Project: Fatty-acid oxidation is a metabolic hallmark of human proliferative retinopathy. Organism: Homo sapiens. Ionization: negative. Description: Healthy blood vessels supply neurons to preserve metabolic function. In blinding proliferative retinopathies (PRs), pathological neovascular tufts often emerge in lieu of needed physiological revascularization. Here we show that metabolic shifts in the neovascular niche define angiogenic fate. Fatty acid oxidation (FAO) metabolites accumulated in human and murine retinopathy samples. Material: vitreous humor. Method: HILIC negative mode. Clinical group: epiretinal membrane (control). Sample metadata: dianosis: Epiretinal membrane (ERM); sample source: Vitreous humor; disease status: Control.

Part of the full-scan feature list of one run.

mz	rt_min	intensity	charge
89.024	3.96	3.2e8	-
301.096	3.96	4.9e6	1
116.973	3.96	1.2e7	-
89.024	3.96	4.1e8	-
118.970	3.96	4.2e6	-
262.990	3.96	2.6e6	-
119.035	3.96	2.0e6	-
94.925	3.97	1.2e7	-
160.999	3.97	3.0e6	-
92.928	3.98	2.3e7	-
160.062	3.98	4.7e6	1
151.007	3.98	9.8e6	1
78.919	3.98	2.3e6	-
90.028	3.99	1.6e7	-
218.103	3.99	7.8e6	1
148.980	3.99	6.6e6	-
146.983	3.99	1.9e7	-
248.973	3.99	6.6e6	-
178.051	3.99	2.2e6	1
80.917	3.99	2.2e6	-
134.895	3.99	2.1e6	-
189.041	3.99	1.3e7	1
187.042	3.99	1.1e7	1
186.046	3.99	3.1e6	-
270.798	3.99	2.7e6	-
89.024	4.00	5.1e8	1
268.801	4.00	4.3e6	-
266.804	4.00	2.4e6	-
92.928	4.01	4.8e7	-
210.842	4.01	2.4e6	-
87.009	4.01	2.2e6	-
96.922	4.01	5.9e6	-
235.028	4.02	2.1e6	-
293.034	4.03	6.1e7	1
90.028	4.03	9.3e6	-
103.040	4.03	8.2e6	-
313.006	4.03	3.1e6	-
221.012	4.03	1.3e8	1
94.925	4.03	4.5e7	-
222.012	4.03	4.3e6	-
92.928	4.03	6.8e7	-
128.035	4.03	3.3e7	1
126.020	4.03	5.7e6	1
152.884	4.03	5.4e6	-
150.887	4.03	5.1e6	-
144.030	4.03	4.9e6	1
89.024	4.04	2.7e8	1
298.990	4.04	4.0e7	-
299.990	4.04	3.5e6	1
300.987	4.04	2.6e6	-
226.969	4.04	6.5e6	-
263.023	4.04	5.6e6	1
148.991	4.05	5.6e6	1
304.946	4.05	5.3e6	-
119.035	4.05	2.8e6	-
364.913	4.05	2.2e6	-
90.028	4.06	2.8e6	-
94.925	4.07	5.2e7	-
119.035	4.07	2.6e6	1
96.922	4.07	9.5e6	-
92.928	4.08	7.6e7	-
94.925	4.09	5.5e7	-
94.925	4.10	4.9e7	-
92.928	4.10	7.3e7	-
154.947	4.12	2.2e6	-
172.958	4.14	7.0e6	-
146.046	4.14	5.5e6	1
232.925	4.14	4.2e6	-
92.928	4.15	6.2e7	-
89.024	4.17	4.2e7	-
103.040	4.17	4.9e6	-
94.925	4.17	3.8e7	-
119.035	4.17	2.2e6	1
208.935	4.19	2.7e7	1
261.057	4.19	4.3e6	-
215.033	4.19	3.4e6	-
209.934	4.19	2.7e6	1
286.912	4.20	2.8e6	-
247.041	4.21	3.2e7	-
249.038	4.21	1.1e7	1
179.056	4.21	2.5e6	-
134.895	4.21	2.5e6	-
191.020	4.23	9.5e6	1
127.001	4.23	4.5e6	-
118.970	4.23	4.4e6	1
129.019	4.24	1.5e7	1
116.973	4.24	1.3e7	1
232.925	4.24	2.7e6	-
286.912	4.24	2.4e6	-
172.958	4.24	6.3e6	-
186.974	4.25	3.4e6	-
127.001	4.26	6.9e6	-
103.040	4.26	2.5e6	-
129.019	4.27	5.2e6	-
223.020	4.29	1.1e7	-
305.023	4.30	7.9e6	1
141.017	4.30	2.1e8	1
387.027	4.30	3.6e6	-
196.073	4.30	3.2e6	-
113.022	4.30	1.9e6	-
127.001	4.32	9.3e6	-
511.328	4.35	4.0e6	-
145.098	4.36	9.5e6	-
127.001	4.36	9.5e6	-
227.101	4.36	3.4e6	-
105.019	4.37	2.6e6	1
191.056	4.39	2.6e6	1
131.083	4.39	2.1e6	-
127.001	4.43	8.0e6	-
129.019	4.43	2.4e6	-
89.024	4.45	7.7e6	-
179.056	4.45	3.5e6	1
135.030	4.47	2.7e7	1
89.024	4.50	7.2e6	-
127.001	4.51	7.5e6	-
165.041	4.56	9.7e6	1
127.001	4.56	7.0e6	-
195.051	4.60	4.3e6	1
407.281	4.60	4.0e6	-
433.297	4.60	3.2e6	-
285.101	4.62	3.7e6	-
94.981	4.66	1.9e6	-
271.085	4.67	2.9e6	-
175.043	4.74	6.0e7	1
207.070	4.74	2.4e7	-
193.054	4.74	1.3e7	1
145.014	4.74	6.2e6	-
176.043	4.74	3.1e6	1
94.981	4.74	2.4e6	-
186.974	4.75	5.6e6	-
172.958	4.77	9.2e6	-
89.024	4.77	6.2e6	-
94.981	4.77	3.1e6	-
99.006	4.77	3.1e6	1
135.030	4.77	1.9e6	-
96.976	4.78	7.8e6	-
174.954	4.78	5.5e6	-
176.949	4.78	3.5e6	-
98.972	4.79	8.2e6	-
188.969	4.79	1.9e6	-
177.029	4.80	2.6e6	-
99.006	4.80	2.6e6	-
173.009	4.80	3.5e6	1
87.009	4.83	4.9e6	-
177.029	4.84	2.8e6	-
87.009	4.86	5.5e6	-
89.024	4.86	4.9e6	-
94.981	4.86	2.6e6	-
177.029	4.87	4.0e6	-
190.036	4.88	2.1e6	-
142.020	4.89	4.3e6	1
87.009	4.90	7.8e6	-
175.017	4.91	4.2e6	-
176.028	4.92	4.2e7	1
177.029	4.93	7.2e6	1
373.039	4.93	2.4e6	1
175.025	4.94	6.3e8	-
115.004	4.94	4.1e7	-
87.009	4.94	9.5e6	-
257.028	4.94	3.7e6	1
71.014	4.94	2.0e6	-
87.009	4.95	8.4e6	-
142.021	5.00	3.6e6	-
175.018	5.00	2.7e6	-
94.981	5.01	2.4e6	-
89.024	5.02	4.2e6	-
142.020	5.02	4.1e6	-
127.001	5.03	3.6e6	-
94.981	5.05	2.9e6	-
207.070	5.08	1.8e7	1
193.054	5.08	1.0e7	-
285.101	5.08	3.3e6	1
176.047	5.08	3.0e6	-
271.085	5.08	2.0e6	-
96.976	5.09	3.0e6	-
186.974	5.11	6.0e6	1
87.009	5.11	4.8e6	-
96.976	5.12	3.2e6	-
175.043	5.13	4.6e7	-
87.009	5.13	5.3e6	-
115.004	5.15	3.1e6	-
89.024	5.15	5.6e6	1
96.976	5.15	4.2e6	-
176.043	5.15	2.4e6	-
87.009	5.18	5.5e6	-
94.981	5.18	3.8e6	-
99.006	5.20	2.0e6	-
96.976	5.20	4.8e6	-
96.976	5.22	4.8e6	-
173.009	5.23	7.0e6	1
87.009	5.23	6.0e6	-
174.954	5.23	5.6e6	-
89.024	5.23	5.1e6	-
98.972	5.23	3.1e6	-
99.007	5.24	1.9e6	-
127.001	5.26	3.1e6	-
96.976	5.28	4.7e6	-
96.976	5.30	4.2e6	-
167.021	5.31	4.7e7	1
127.002	5.34	2.1e6	-
